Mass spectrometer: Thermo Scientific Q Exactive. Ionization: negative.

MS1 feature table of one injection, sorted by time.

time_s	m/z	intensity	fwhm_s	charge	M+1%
473	201.113	1.3e6	16	-	-
473	157.051	3.6e5	14	-	-
473	259.119	3.4e5	9	-	-
473	153.019	2.9e5	7	-	-
473	74.025	2.5e5	11	-	-
473	157.014	3.1e5	9	-	-
473	175.025	2.9e5	10	-	-
473	143.035	2.2e5	11	-	-
473	203.056	1.1e6	9	-	-
473	201.041	1.0e6	10	-	-
473	146.046	5.9e5	9	-	-
473	127.076	5.7e5	10	-	-
473	201.077	5.1e5	11	1	9
473	322.069	3.4e5	8	-	-
473	243.124	2.9e5	10	-	-
473	221.046	2.8e5	10	-	-
473	199.098	2.7e5	11	-	-
473	197.009	2.7e5	7	-	-
473	257.103	2.4e5	11	-	-
473	360.072	1.8e6	9	1	12
473	187.098	1.2e6	9	-	-
473	173.082	1.2e6	13	-	-
473	217.108	9.9e5	9	1	11
473	259.082	5.6e5	8	1	13
473	231.124	5.0e5	12	-	-
473	213.041	4.6e5	8	-	-
473	199.969	3.8e5	10	-	-
473	111.009	3.6e5	13	-	-
473	227.056	3.6e5	8	-	-
473	187.072	3.3e5	9	-	-
473	243.087	3.3e5	13	-	-
473	245.103	3.1e5	9	-	-
473	259.073	3.0e5	8	-	-
473	305.045	2.8e5	8	-	-
473	217.035	2.5e5	9	-	-
473	245.067	2.4e5	9	-	-
473	287.114	2.3e5	9	-	-
473	197.082	2.3e5	10	-	-
473	243.051	2.2e5	8	-	-
474	187.025	5.4e5	8	-	-
474	215.056	5.4e5	8	1	11
474	273.098	3.8e5	9	-	-
474	183.013	2.9e5	11	-	-
474	199.061	2.3e5	10	-	-
474	229.072	6.3e5	9	1	10
474	215.093	5.8e5	12	-	-
474	171.066	4.9e5	11	-	-
474	106.041	4.0e5	2	-	-
474	229.108	3.5e5	9	-	-
474	219.087	3.2e5	9	-	-
474	295.050	2.9e5	10	-	-
474	135.030	2.1e5	25	-	-
474	73.029	1.1e6	34	-	-
474	231.087	7.4e5	10	1	11
474	239.087	5.6e5	8	-	-
474	257.067	5.5e5	10	-	-
474	217.072	4.8e5	9	1	12
474	213.077	4.2e5	10	1	11
474	155.035	3.4e5	10	-	-
474	189.077	2.6e5	12	-	-
475	135.895	5.8e5	16	-	-
475	159.030	3.4e5	23	-	-
475	94.030	1.6e6	11	1	6
475	216.099	7.4e5	7	-	-
475	132.900	2.8e5	15	-	-
477	136.892	1.7e6	15	-	-
477	116.929	4.8e5	14	-	-
478	115.076	7.2e5	89	-	-
479	76.970	2.5e5	46	-	-
479	235.954	2.4e5	42	-	-
481	167.021	3.4e5	11	-	-
481	140.963	2.3e5	5	-	-
482	173.057	2.4e5	6	-	-
482	176.984	2.3e5	48	-	-
482	164.004	5.5e5	4	-	-
482	172.958	2.6e5	59	-	-
483	143.108	5.4e5	358	-	-
484	92.928	6.1e5	47	-	-
485	86.000	1.1e6	78	-	-
485	94.925	4.5e5	45	-	-
487	95.980	2.3e5	53	-	-
488	164.138	8.1e5	4	-	-
488	106.041	4.7e5	2	-	-
489	144.103	4.2e5	22	-	-
491	163.991	2.9e5	6	-	-
493	74.024	2.3e5	7	-	-
493	164.153	2.8e5	6	-	-
494	164.004	1.1e6	2	-	-
494	112.986	1.0e6	77	-	-
494	140.964	2.7e5	12	-	-
494	156.999	2.9e5	90	-	-
495	171.139	3.0e5	177	1	15
496	163.992	3.6e5	5	1	10
496	129.092	3.4e5	145	-	-
497	202.989	3.3e5	8	-	-
497	164.151	3.8e5	3	-	-
499	164.004	1.3e6	3	-	-
499	203.177	3.0e5	7	-	-
499	74.024	2.4e5	9	-	-
499	141.071	2.4e5	12	-	-
